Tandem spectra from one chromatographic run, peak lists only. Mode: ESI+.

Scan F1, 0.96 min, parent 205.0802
<peaks>
118.041[100]
146.038[96]
143.051[39]
144.058[33]
132.058[27]
142.043[22]
115.029[16]
170.040[16]
188.053[15]
130.042[14]
159.071[11]
117.034[9]
147.041[7]
91.026[6]
119.043[6]
145.063[4]
155.039[3]
</peaks>

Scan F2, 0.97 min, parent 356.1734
<peaks>
310.165[100]
356.172[58]
110.045[51]
311.166[14]
86.068[10]
295.153[7]
292.155[6]
95.034[6]
129.077[5]
226.097[5]
156.061[5]
130.977[4]
282.141[4]
</peaks>

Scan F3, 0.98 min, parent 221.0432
<peaks>
186.072[100]
185.063[75]
108.042[67]
107.035[22]
221.041[18]
187.074[7]
120.054[7]
170.054[7]
159.056[7]
130.978[6]
169.038[5]
158.949[4]
133.053[4]
115.060[4]
182.959[4]
119.061[3]
91.027[3]
105.016[3]
</peaks>

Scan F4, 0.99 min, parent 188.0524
<peaks>
118.041[100]
143.051[74]
115.029[42]
142.042[28]
146.038[28]
91.026[23]
117.033[22]
144.056[13]
170.039[10]
119.043[8]
155.041[7]
121.945[4]
116.035[4]
97.943[4]
147.040[4]
105.041[3]
128.037[3]
</peaks>

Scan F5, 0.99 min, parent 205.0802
<peaks>
118.040[100]
146.038[77]
144.058[44]
143.051[37]
132.057[26]
142.042[23]
115.030[19]
130.041[16]
170.039[11]
188.051[10]
159.070[10]
91.026[8]
117.035[8]
145.062[5]
147.041[5]
155.042[4]
119.040[4]
</peaks>

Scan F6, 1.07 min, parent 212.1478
<peaks>
212.148[100]
82.036[40]
124.053[26]
152.121[21]
156.082[15]
84.930[14]
142.062[14]
122.923[8]
96.053[7]
130.027[5]
105.044[5]
176.971[5]
</peaks>

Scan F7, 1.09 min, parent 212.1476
<peaks>
212.148[100]
82.036[35]
142.064[27]
156.079[22]
152.123[20]
84.929[10]
124.053[8]
182.976[6]
130.030[6]
176.958[6]
84.016[5]
186.941[5]
</peaks>

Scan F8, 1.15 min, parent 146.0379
<peaks>
146.039[100]
128.026[33]
117.032[15]
91.027[13]
118.040[8]
84.930[6]
64.948[5]
77.008[5]
123.992[4]
129.027[4]
84.016[4]
121.994[3]
104.024[3]
</peaks>

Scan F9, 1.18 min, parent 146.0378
<peaks>
146.039[100]
128.026[29]
117.034[15]
91.026[14]
77.012[10]
105.019[7]
100.974[6]
104.021[6]
113.006[5]
</peaks>

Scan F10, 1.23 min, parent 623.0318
<peaks>
623.031[100]
540.004[82]
477.985[36]
558.015[31]
393.964[21]
475.989[18]
455.983[16]
413.972[12]
331.945[11]
415.968[11]
541.006[9]
351.951[7]
289.934[6]
457.981[4]
290.918[4]
373.958[4]
395.962[4]
</peaks>

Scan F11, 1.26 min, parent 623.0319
<peaks>
623.032[100]
540.004[80]
477.985[27]
558.014[26]
455.982[16]
475.990[14]
393.962[14]
413.970[11]
415.968[10]
541.006[9]
331.945[6]
351.954[6]
457.979[5]
289.931[4]
391.968[4]
373.956[4]
</peaks>

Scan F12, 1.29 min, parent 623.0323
<peaks>
623.032[100]
540.005[80]
477.986[29]
558.015[25]
475.989[15]
455.983[14]
393.964[14]
415.966[11]
413.971[10]
331.944[8]
541.007[8]
351.953[6]
289.931[5]
457.979[5]
353.947[4]
311.937[4]
478.983[4]
</peaks>

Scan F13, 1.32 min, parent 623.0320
<peaks>
623.032[100]
540.004[85]
477.986[33]
558.016[26]
393.965[18]
475.992[16]
455.985[14]
415.969[11]
413.971[10]
331.943[10]
541.009[8]
289.931[5]
351.950[5]
457.980[5]
</peaks>

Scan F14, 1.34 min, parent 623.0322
<peaks>
623.032[100]
540.003[80]
477.985[30]
558.014[28]
475.990[17]
455.982[16]
393.963[14]
413.972[13]
415.967[11]
541.008[10]
331.945[9]
351.951[6]
289.931[6]
457.980[5]
395.960[4]
</peaks>

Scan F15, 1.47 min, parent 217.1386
<peaks>
84.016[100]
130.026[69]
200.111[45]
102.028[12]
88.083[11]
171.128[10]
85.019[7]
155.047[6]
209.938[5]
</peaks>

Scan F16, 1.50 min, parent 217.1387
<peaks>
84.016[100]
130.026[44]
200.109[29]
88.084[16]
102.031[11]
171.129[11]
84.999[7]
71.056[6]
201.121[5]
94.986[5]
131.031[4]
85.021[4]
84.931[4]
144.077[4]
</peaks>

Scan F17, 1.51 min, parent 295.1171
<peaks>
120.056[100]
84.016[18]
186.073[18]
166.066[12]
103.027[10]
121.058[10]
149.039[5]
131.025[5]
232.083[4]
</peaks>

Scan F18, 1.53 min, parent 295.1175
<peaks>
120.056[100]
186.073[14]
84.016[12]
166.066[11]
103.028[9]
232.081[8]
121.059[7]
131.026[7]
130.026[4]
107.022[3]
149.038[3]
</peaks>

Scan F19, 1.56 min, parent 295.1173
<peaks>
120.056[100]
84.015[19]
186.073[17]
103.028[10]
121.060[9]
166.066[7]
232.082[5]
131.027[5]
130.025[4]
107.024[3]
149.039[3]
</peaks>

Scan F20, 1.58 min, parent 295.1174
<peaks>
120.056[100]
186.072[17]
84.016[14]
103.029[8]
121.059[8]
131.026[7]
166.063[5]
130.027[5]
149.038[5]
232.080[4]
</peaks>

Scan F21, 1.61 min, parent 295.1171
<peaks>
120.056[100]
186.072[14]
84.015[13]
166.068[12]
103.028[11]
232.083[9]
121.061[7]
81.041[6]
149.035[6]
176.988[5]
131.024[5]
107.023[5]
</peaks>

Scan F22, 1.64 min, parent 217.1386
<peaks>
84.016[100]
200.111[66]
130.026[48]
144.060[22]
88.084[13]
171.129[5]
102.029[5]
85.000[5]
71.055[3]
</peaks>

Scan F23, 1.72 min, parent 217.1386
<peaks>
84.016[100]
200.111[68]
130.027[51]
88.084[20]
171.129[9]
102.028[7]
201.114[5]
71.055[5]
172.114[5]
85.020[5]
85.000[5]
</peaks>

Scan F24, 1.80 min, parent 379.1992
<peaks>
200.111[100]
156.118[28]
343.177[20]
208.043[18]
238.057[17]
130.027[15]
201.117[14]
194.062[11]
176.054[11]
295.156[10]
136.054[9]
256.068[9]
130.977[8]
114.030[7]
226.053[7]
154.099[7]
140.046[7]
337.195[6]
</peaks>

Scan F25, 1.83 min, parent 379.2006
<peaks>
200.110[100]
156.117[29]
208.043[21]
194.064[16]
130.027[14]
162.037[12]
295.151[12]
97.002[11]
343.180[10]
142.028[10]
201.115[9]
176.050[9]
192.049[9]
170.062[7]
228.072[6]
154.104[6]
171.132[6]
212.074[5]
</peaks>

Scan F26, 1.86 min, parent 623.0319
<peaks>
623.031[100]
540.004[83]
477.984[28]
558.016[25]
393.963[17]
475.991[16]
455.985[15]
415.965[13]
413.972[10]
541.006[10]
351.952[8]
331.944[7]
289.932[5]
457.979[5]
353.950[4]
291.928[4]
</peaks>

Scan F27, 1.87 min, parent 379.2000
<peaks>
200.111[100]
156.117[81]
208.044[28]
238.057[20]
343.175[17]
295.153[17]
194.063[14]
130.026[14]
212.076[13]
201.117[11]
142.026[11]
209.047[10]
88.085[8]
169.117[8]
150.035[8]
164.053[7]
97.002[7]
337.200[7]
</peaks>

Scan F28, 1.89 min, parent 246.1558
<peaks>
85.000[100]
144.080[11]
246.155[11]
187.078[9]
</peaks>

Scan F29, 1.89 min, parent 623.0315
<peaks>
623.031[100]
540.003[81]
477.986[31]
558.014[26]
393.963[19]
475.989[16]
455.983[15]
415.966[12]
413.970[12]
331.945[10]
541.008[8]
351.952[6]
289.930[5]
457.977[5]
269.924[4]
</peaks>

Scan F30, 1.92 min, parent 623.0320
<peaks>
623.031[100]
540.004[86]
477.986[29]
558.016[25]
475.990[17]
393.963[16]
455.984[13]
413.970[12]
541.005[10]
415.966[10]
331.944[8]
351.951[8]
457.978[5]
373.959[4]
269.924[4]
287.936[4]
</peaks>

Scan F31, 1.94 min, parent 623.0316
<peaks>
623.032[100]
540.004[83]
477.986[34]
558.015[23]
475.991[19]
393.964[17]
455.982[15]
415.965[11]
413.972[10]
541.007[10]
331.946[9]
351.953[6]
457.980[5]
289.933[4]
</peaks>

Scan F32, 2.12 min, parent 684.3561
<peaks>
284.149[100]
622.031[55]
187.089[21]
285.150[17]
540.002[7]
623.033[7]
401.201[6]
383.148[6]
183.090[5]
684.357[4]
302.124[4]
355.187[4]
498.248[4]
312.149[3]
291.935[3]
</peaks>

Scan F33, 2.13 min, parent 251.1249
<peaks>
105.044[100]
84.016[17]
234.097[17]
106.048[7]
130.027[6]
205.116[4]
79.023[3]
</peaks>

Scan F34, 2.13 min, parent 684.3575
<peaks>
284.149[100]
622.030[37]
187.088[23]
285.152[20]
623.032[7]
312.143[7]
302.117[6]
183.097[4]
383.152[4]
401.194[4]
330.157[4]
201.108[4]
169.076[3]
197.113[3]
384.148[3]
355.187[3]
</peaks>

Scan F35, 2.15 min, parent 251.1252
<peaks>
105.044[100]
84.016[18]
234.097[17]
106.047[6]
122.072[6]
130.027[4]
103.028[4]
</peaks>

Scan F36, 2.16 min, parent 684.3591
<peaks>
284.149[100]
622.026[95]
187.088[30]
295.090[12]
623.029[12]
312.147[9]
285.147[8]
684.356[8]
330.156[6]
498.253[5]
302.126[5]
188.089[4]
201.111[4]
540.004[4]
355.191[3]
</peaks>

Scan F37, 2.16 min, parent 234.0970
<peaks>
105.044[100]
103.029[21]
234.096[16]
79.026[10]
106.046[5]
</peaks>

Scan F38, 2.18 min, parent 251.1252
<peaks>
105.044[100]
84.016[17]
234.097[14]
106.047[7]
122.073[5]
103.028[4]
</peaks>

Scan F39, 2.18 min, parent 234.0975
<peaks>
105.044[100]
234.100[18]
103.028[10]
79.025[7]
106.049[6]
85.001[4]
77.010[4]
175.013[3]
84.930[3]
</peaks>

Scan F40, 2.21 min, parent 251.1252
<peaks>
105.044[100]
84.016[18]
234.097[12]
106.047[6]
122.072[4]
103.028[4]
130.026[4]
</peaks>

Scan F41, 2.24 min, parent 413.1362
<peaks>
136.039[100]
162.021[72]
281.088[25]
234.096[11]
137.041[10]
190.104[7]
329.139[5]
213.109[4]
235.101[4]
105.043[4]
171.129[4]
282.086[3]
377.163[3]
72.050[3]
</peaks>

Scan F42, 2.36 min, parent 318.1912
<peaks>
159.092[100]
102.065[19]
72.050[15]
86.068[13]
114.066[12]
160.093[9]
116.046[8]
130.976[7]
132.077[6]
129.077[5]
173.072[5]
151.051[5]
136.052[4]
145.082[4]
271.727[4]
</peaks>

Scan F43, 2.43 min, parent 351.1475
<peaks>
128.047[100]
82.036[23]
179.052[16]
116.045[13]
120.057[13]
349.171[10]
136.058[9]
196.080[9]
263.129[9]
70.033[7]
154.034[6]
319.156[6]
234.108[6]
</peaks>

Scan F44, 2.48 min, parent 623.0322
<peaks>
623.032[100]
540.004[95]
477.984[31]
558.015[29]
393.963[21]
455.982[21]
475.990[19]
413.970[13]
415.967[12]
541.006[11]
331.944[10]
351.952[9]
289.932[7]
457.976[6]
329.947[5]
395.960[4]
291.928[4]
287.936[4]
</peaks>

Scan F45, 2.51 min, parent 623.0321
<peaks>
623.032[100]
540.004[83]
477.986[33]
558.016[28]
475.990[20]
393.963[20]
455.982[16]
413.970[13]
415.965[12]
331.943[9]
541.007[9]
351.952[7]
457.983[6]
290.917[5]
289.931[4]
395.959[4]
269.926[4]
</peaks>

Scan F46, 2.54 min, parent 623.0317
<peaks>
623.032[100]
540.004[84]
558.014[30]
477.986[29]
393.964[17]
475.989[15]
455.982[14]
413.971[13]
415.966[12]
331.945[10]
541.004[8]
351.951[7]
457.980[6]
353.946[5]
</peaks>

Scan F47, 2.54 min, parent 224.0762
<peaks>
136.053[100]
91.026[61]
119.025[57]
121.040[52]
137.037[42]
92.030[9]
107.024[8]
103.028[7]
164.050[5]
118.041[5]
146.038[5]
109.039[5]
120.028[4]
147.021[4]
93.043[3]
176.126[3]
</peaks>

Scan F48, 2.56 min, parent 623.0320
<peaks>
623.031[100]
540.004[95]
477.985[34]
558.015[32]
475.988[22]
455.983[19]
393.964[18]
331.944[12]
415.968[12]
413.970[11]
541.007[9]
351.952[9]
457.980[7]
289.931[7]
373.958[5]
395.960[5]
</peaks>

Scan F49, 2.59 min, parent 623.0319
<peaks>
623.032[100]
540.004[91]
477.985[33]
558.015[29]
393.965[21]
475.989[18]
455.983[17]
413.970[14]
415.967[11]
331.943[9]
541.009[7]
351.953[7]
289.934[6]
457.979[5]
269.925[5]
290.917[4]
559.017[4]
125.968[4]
</peaks>

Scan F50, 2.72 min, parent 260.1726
<peaks>
85.000[100]
144.081[14]
260.172[13]
201.095[11]
86.003[4]
219.044[4]
209.060[3]
</peaks>

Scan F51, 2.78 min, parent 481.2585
<peaks>
481.258[100]
120.057[11]
86.069[10]
166.067[8]
230.125[7]
169.112[7]
281.099[7]
208.115[6]
129.076[6]
268.147[5]
240.150[5]
70.035[4]
479.260[4]
185.114[4]
201.111[4]
244.137[4]
226.135[4]
104.081[3]
</peaks>

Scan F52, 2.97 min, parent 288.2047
<peaks>
228.180[100]
288.204[14]
172.114[12]
229.183[12]
154.101[11]
210.170[10]
158.097[4]
95.058[4]
119.061[3]
</peaks>

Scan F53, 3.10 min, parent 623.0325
<peaks>
623.031[100]
540.004[86]
477.985[30]
558.014[26]
393.963[20]
455.983[19]
475.989[19]
415.967[15]
413.972[11]
541.007[10]
331.944[9]
289.932[8]
457.978[7]
351.951[6]
353.945[4]
478.987[4]
290.914[4]
269.927[4]
</peaks>

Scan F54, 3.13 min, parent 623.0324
<peaks>
623.032[100]
540.004[87]
477.986[31]
558.017[24]
393.963[18]
475.990[17]
455.982[15]
415.966[13]
413.971[13]
541.004[8]
351.952[8]
331.944[8]
289.932[5]
457.980[5]
353.946[5]
478.984[4]
125.968[4]
290.916[4]
</peaks>

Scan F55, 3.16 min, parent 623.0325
<peaks>
623.031[100]
540.003[81]
477.985[29]
558.014[25]
393.962[17]
475.990[17]
455.984[15]
413.969[11]
415.966[10]
541.006[10]
331.945[9]
351.951[5]
559.019[4]
289.932[4]
457.979[4]
269.923[4]
</peaks>

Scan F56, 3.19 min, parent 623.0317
<peaks>
623.033[100]
540.004[98]
477.985[36]
558.015[29]
393.964[20]
475.990[19]
455.982[17]
415.966[13]
413.970[12]
541.006[11]
331.944[11]
351.953[8]
457.977[6]
289.931[5]
353.947[4]
395.962[4]
</peaks>

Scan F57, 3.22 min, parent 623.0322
<peaks>
623.031[100]
540.004[86]
477.986[32]
558.016[25]
475.990[17]
393.963[16]
455.984[16]
413.971[11]
415.967[11]
541.005[10]
331.946[9]
351.952[8]
457.979[5]
289.932[4]
</peaks>

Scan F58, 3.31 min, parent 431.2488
<peaks>
123.031[100]
247.130[78]
431.248[72]
125.072[43]
248.133[13]
83.021[8]
124.034[8]
109.039[8]
81.041[8]
107.060[7]
126.075[6]
121.077[4]
</peaks>

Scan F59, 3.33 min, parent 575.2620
<peaks>
260.138[100]
444.255[86]
217.065[79]
130.026[69]
426.242[30]
445.257[27]
154.030[20]
199.054[19]
136.040[19]
261.140[11]
392.186[10]
171.057[9]
88.010[9]
200.038[8]
244.106[8]
218.067[8]
131.029[7]
125.072[7]
</peaks>

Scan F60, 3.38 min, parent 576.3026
<peaks>
444.256[100]
260.138[59]
136.039[59]
576.299[46]
445.260[29]
426.243[14]
392.185[11]
261.137[9]
125.073[9]
427.247[6]
109.038[6]
268.090[5]
446.266[5]
244.105[4]
216.109[4]
393.183[3]
</peaks>

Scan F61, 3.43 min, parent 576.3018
<peaks>
444.256[100]
260.138[88]
136.039[54]
576.300[44]
445.259[31]
426.246[21]
392.187[17]
261.140[13]
244.105[10]
125.072[8]
109.039[7]
427.249[6]
393.185[5]
446.260[4]
268.093[4]
216.107[4]
</peaks>

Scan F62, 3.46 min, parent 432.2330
<peaks>
124.015[100]
432.231[35]
125.072[21]
81.041[13]
147.094[11]
99.054[10]
109.040[10]
123.030[9]
248.113[8]
107.059[6]
125.019[6]
430.263[6]
121.078[6]
83.020[6]
149.076[5]
145.078[5]
130.099[4]
93.042[4]
</peaks>

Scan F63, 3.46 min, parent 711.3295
<peaks>
373.128[100]
374.131[16]
143.060[16]
213.071[15]
241.067[12]
356.103[11]
355.115[9]
338.086[4]
259.077[4]
284.113[4]
313.102[3]
</peaks>

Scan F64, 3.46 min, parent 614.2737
<peaks>
291.184[100]
177.015[33]
449.204[32]
231.028[30]
125.072[28]
210.043[27]
273.173[24]
239.088[24]
521.229[23]
163.091[21]
213.017[20]
374.170[20]
321.085[17]
149.075[17]
339.092[16]
292.188[15]
135.096[14]
123.056[13]
</peaks>

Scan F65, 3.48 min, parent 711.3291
<peaks>
373.128[100]
143.060[20]
374.131[18]
213.071[16]
356.103[14]
241.068[13]
355.117[11]
259.081[5]
338.091[5]
375.131[4]
195.058[3]
284.113[3]
169.077[3]
</peaks>

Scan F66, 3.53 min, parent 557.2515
<peaks>
130.026[100]
217.066[93]
84.015[21]
200.039[15]
218.070[12]
199.054[12]
88.011[12]
154.029[11]
410.192[11]
209.101[9]
173.077[9]
163.090[9]
291.183[9]
171.057[6]
191.087[6]
218.048[5]
135.092[5]
181.105[5]
</peaks>

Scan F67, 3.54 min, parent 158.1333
<peaks>
88.048[100]
158.133[97]
71.018[7]
130.045[3]
89.017[3]
</peaks>

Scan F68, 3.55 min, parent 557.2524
<peaks>
217.066[100]
130.026[90]
291.183[17]
200.038[15]
88.011[13]
171.056[12]
154.030[12]
84.015[11]
173.076[10]
149.074[10]
426.247[9]
251.056[8]
218.066[7]
218.047[7]
199.053[7]
131.031[7]
292.188[6]
410.195[6]
</peaks>

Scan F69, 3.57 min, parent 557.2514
<peaks>
426.244[100]
217.065[54]
130.027[54]
427.245[28]
136.038[14]
209.100[10]
84.015[8]
200.037[8]
171.057[6]
88.010[6]
199.056[5]
408.230[5]
173.076[5]
131.029[5]
163.092[5]
191.089[4]
154.029[4]
218.069[4]
</peaks>

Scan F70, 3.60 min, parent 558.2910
<peaks>
426.244[100]
558.284[30]
427.246[20]
136.040[19]
130.027[15]
252.110[10]
408.233[10]
209.102[7]
428.244[6]
376.200[5]
149.075[5]
84.016[5]
173.076[5]
110.046[5]
291.185[4]
181.107[4]
234.098[4]
163.092[4]
</peaks>

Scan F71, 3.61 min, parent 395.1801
<peaks>
211.059[100]
376.241[58]
395.176[58]
91.026[32]
303.145[28]
170.168[26]
207.083[24]
393.274[21]
176.126[21]
149.074[19]
175.095[17]
308.215[17]
291.186[16]
392.266[15]
178.069[15]
192.083[15]
393.245[15]
105.042[15]
</peaks>

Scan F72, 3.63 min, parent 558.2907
<peaks>
426.244[100]
427.247[29]
136.039[28]
558.289[22]
408.233[5]
291.184[5]
428.250[4]
109.039[3]
</peaks>

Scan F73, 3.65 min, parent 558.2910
<peaks>
426.244[100]
427.247[29]
136.039[22]
558.291[22]
291.185[6]
109.039[4]
149.075[4]
408.233[4]
</peaks>

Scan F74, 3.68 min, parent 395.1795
<peaks>
207.082[100]
303.146[97]
395.179[60]
211.060[59]
332.185[24]
331.177[19]
208.087[10]
304.145[10]
221.101[8]
377.168[7]
315.184[6]
212.062[6]
203.086[5]
333.189[5]
317.160[5]
289.130[5]
393.274[3]
313.174[3]
</peaks>

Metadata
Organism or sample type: Clavulina cinerea
Instrument: impact HD
Study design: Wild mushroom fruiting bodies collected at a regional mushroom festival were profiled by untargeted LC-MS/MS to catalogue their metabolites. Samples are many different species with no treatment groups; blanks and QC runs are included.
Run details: material: mushroom fruiting body tissue; setting: wild collected, mushroom festival, rural; extract: methanol
Data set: Mount Pisgah Mushrooms 2019 Samples
